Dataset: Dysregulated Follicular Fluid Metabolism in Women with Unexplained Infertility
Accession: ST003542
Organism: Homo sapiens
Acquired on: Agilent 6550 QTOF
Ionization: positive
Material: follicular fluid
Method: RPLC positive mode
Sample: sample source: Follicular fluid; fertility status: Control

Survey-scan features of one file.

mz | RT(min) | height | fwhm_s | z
122.0428 | 20.25 | 6.1e2 | 24 | -
195.0627 | 20.25 | 5.6e2 | 43 | -
131.9792 | 20.25 | 5.3e2 | 41 | -
117.0198 | 20.25 | 4.9e2 | 36 | -
419.1060 | 20.25 | 4.3e2 | 76 | -
163.1102 | 20.25 | 4.1e2 | 33 | -
240.0503 | 20.25 | 3.9e2 | 22 | -
120.0813 | 20.26 | 1.1e3 | 27 | -
155.0407 | 20.26 | 8.8e2 | 93 | -
126.0540 | 20.26 | 6.2e2 | 35 | -
202.0425 | 20.26 | 5.2e2 | 19 | -
161.0364 | 20.26 | 4.5e2 | 22 | -
207.0977 | 20.26 | 4.5e2 | 23 | -
189.0166 | 20.26 | 4.4e2 | 19 | -
150.0548 | 20.26 | 3.5e2 | 16 | -
199.0525 | 20.26 | 3.4e2 | 12 | -
108.0529 | 20.28 | 8.7e2 | 30 | -
149.0673 | 20.28 | 8.3e2 | 25 | -
221.0225 | 20.28 | 5.5e2 | 86 | -
247.1381 | 20.28 | 3.8e2 | 22 | -
215.0882 | 20.30 | 6.5e2 | 12 | -
232.9419 | 20.30 | 5.7e2 | 174 | -
207.1359 | 20.30 | 5.7e2 | 23 | -
183.0991 | 20.30 | 5.1e2 | 52 | -
419.3115 | 20.30 | 5.0e2 | 84 | -
129.0530 | 20.30 | 4.9e2 | 21 | -
260.0579 | 20.30 | 4.0e2 | 10 | -
271.0554 | 20.30 | 3.3e2 | 11 | -
182.0622 | 20.31 | 7.8e2 | 47 | -
113.0225 | 20.31 | 7.3e2 | 78 | -
126.0633 | 20.31 | 4.7e2 | 33 | -
148.0937 | 20.31 | 3.9e2 | 17 | -
129.0658 | 20.31 | 3.4e2 | 7 | -
143.9578 | 20.31 | 3.4e2 | 11 | -
128.0689 | 20.33 | 1.0e3 | 17 | -
170.0462 | 20.33 | 4.8e2 | 8 | -
115.0844 | 20.33 | 4.5e2 | 15 | -
142.0849 | 20.33 | 4.1e2 | 12 | -
100.0467 | 20.33 | 4.1e2 | 14 | -
663.4479 | 20.33 | 3.6e2 | 61 | -
